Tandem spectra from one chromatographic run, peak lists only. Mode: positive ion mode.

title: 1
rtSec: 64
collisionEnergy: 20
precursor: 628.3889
mz_array: [628.3702]
intensity_array: [999]

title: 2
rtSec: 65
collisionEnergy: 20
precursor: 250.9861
mz_array: [250.9872, 241.9877, 223.9762, 196.9652]
intensity_array: [567, 743, 999, 620]

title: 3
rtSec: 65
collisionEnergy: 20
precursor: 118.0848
mz_array: [72.0808]
intensity_array: [999]

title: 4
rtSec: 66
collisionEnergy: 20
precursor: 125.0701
mz_array: [125.0718]
intensity_array: [999]

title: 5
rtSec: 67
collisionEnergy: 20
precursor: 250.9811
mz_array: [241.9879, 223.9761, 196.9664]
intensity_array: [617, 999, 518]

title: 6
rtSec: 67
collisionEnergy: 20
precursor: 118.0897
mz_array: [72.0806]
intensity_array: [999]

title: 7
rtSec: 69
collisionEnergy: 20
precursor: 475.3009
mz_array: [475.2998, 363.1683]
intensity_array: [664, 999]

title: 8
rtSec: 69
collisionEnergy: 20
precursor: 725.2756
mz_array: [475.2965, 419.2343]
intensity_array: [999, 506]

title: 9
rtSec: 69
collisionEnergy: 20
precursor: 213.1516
mz_array: [212.0949]
intensity_array: [999]

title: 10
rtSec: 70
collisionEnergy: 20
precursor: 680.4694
mz_array: [665.4524, 664.4565, 663.4553, 607.3945]
intensity_array: [125, 444, 999, 281]

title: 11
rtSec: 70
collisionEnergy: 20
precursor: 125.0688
mz_array: [125.0725, 84.0443]
intensity_array: [792, 999]

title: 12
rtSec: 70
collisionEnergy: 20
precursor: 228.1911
mz_array: [109.1011, 95.0858, 83.0850, 81.0699]
intensity_array: [510, 999, 585, 563]

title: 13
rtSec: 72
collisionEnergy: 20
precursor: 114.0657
mz_array: [114.0666, 70.0644]
intensity_array: [999, 581]

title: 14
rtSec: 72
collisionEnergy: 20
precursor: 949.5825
mz_array: [949.5876, 477.3043, 476.3008, 475.2979, 473.9593, 420.2384, 419.2362]
intensity_array: [365, 68, 314, 999, 62, 69, 165]

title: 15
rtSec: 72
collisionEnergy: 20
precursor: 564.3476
mz_array: [564.3453, 475.2978, 419.2327, 363.1712, 90.0548]
intensity_array: [780, 977, 934, 526, 999]

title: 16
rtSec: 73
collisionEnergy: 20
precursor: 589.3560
mz_array: [118.0870, 116.0711, 114.0662]
intensity_array: [221, 241, 999]

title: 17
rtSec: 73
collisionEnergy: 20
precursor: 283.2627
mz_array: [73.0285]
intensity_array: [999]

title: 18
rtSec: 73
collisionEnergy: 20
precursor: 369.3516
mz_array: [369.3511, 107.0701]
intensity_array: [999, 404]

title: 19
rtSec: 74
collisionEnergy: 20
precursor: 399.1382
mz_array: [399.1375, 249.1234, 107.0708]
intensity_array: [999, 472, 717]

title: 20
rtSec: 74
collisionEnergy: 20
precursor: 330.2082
mz_array: [91.0550]
intensity_array: [999]

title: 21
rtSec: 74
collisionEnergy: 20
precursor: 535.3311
mz_array: [475.2971, 419.2359, 363.1732]
intensity_array: [999, 661, 547]

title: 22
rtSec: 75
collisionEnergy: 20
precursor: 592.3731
mz_array: [118.0871, 116.0705]
intensity_array: [999, 428]

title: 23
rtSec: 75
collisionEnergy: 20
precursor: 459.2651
mz_array: [403.2040, 363.3092]
intensity_array: [905, 999]

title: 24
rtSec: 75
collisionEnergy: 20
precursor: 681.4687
mz_array: [665.4648, 664.4595, 663.4546, 607.3826]
intensity_array: [140, 496, 999, 156]

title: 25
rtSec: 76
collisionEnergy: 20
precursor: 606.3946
mz_array: [132.1030]
intensity_array: [999]

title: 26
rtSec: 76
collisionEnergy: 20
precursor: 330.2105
mz_array: [91.0539]
intensity_array: [999]

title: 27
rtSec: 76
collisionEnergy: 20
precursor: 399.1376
mz_array: [399.1382, 329.0840, 319.1800, 249.1271, 107.0709, 105.0696]
intensity_array: [999, 395, 428, 934, 298, 313]

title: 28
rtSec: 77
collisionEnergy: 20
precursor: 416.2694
mz_array: [319.2853, 119.0864]
intensity_array: [595, 999]

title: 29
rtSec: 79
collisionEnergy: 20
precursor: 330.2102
mz_array: [91.0547]
intensity_array: [999]

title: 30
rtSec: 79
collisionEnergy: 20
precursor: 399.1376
mz_array: [399.1375, 329.0858, 249.1267]
intensity_array: [999, 420, 685]

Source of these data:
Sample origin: Homo sapiens
Mass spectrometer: Bruker Impact II QqTOF
Preparation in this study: Serum extracted with methanol and methyl tert-butyl ether, polar phase reconstituted in acetonitrile/water; HILIC (SeQuant ZIC-pHILIC) LC-MS/MS on Bruker Impact II QqTOF, data-dependent acquisition, positive mode.
Clinical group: compensated NAFLD-related cirrhosis
Material: serum
Method: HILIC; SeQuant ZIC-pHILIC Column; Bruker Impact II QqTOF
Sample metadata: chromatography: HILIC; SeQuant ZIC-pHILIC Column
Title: Cirrhosis-related metabolomics study
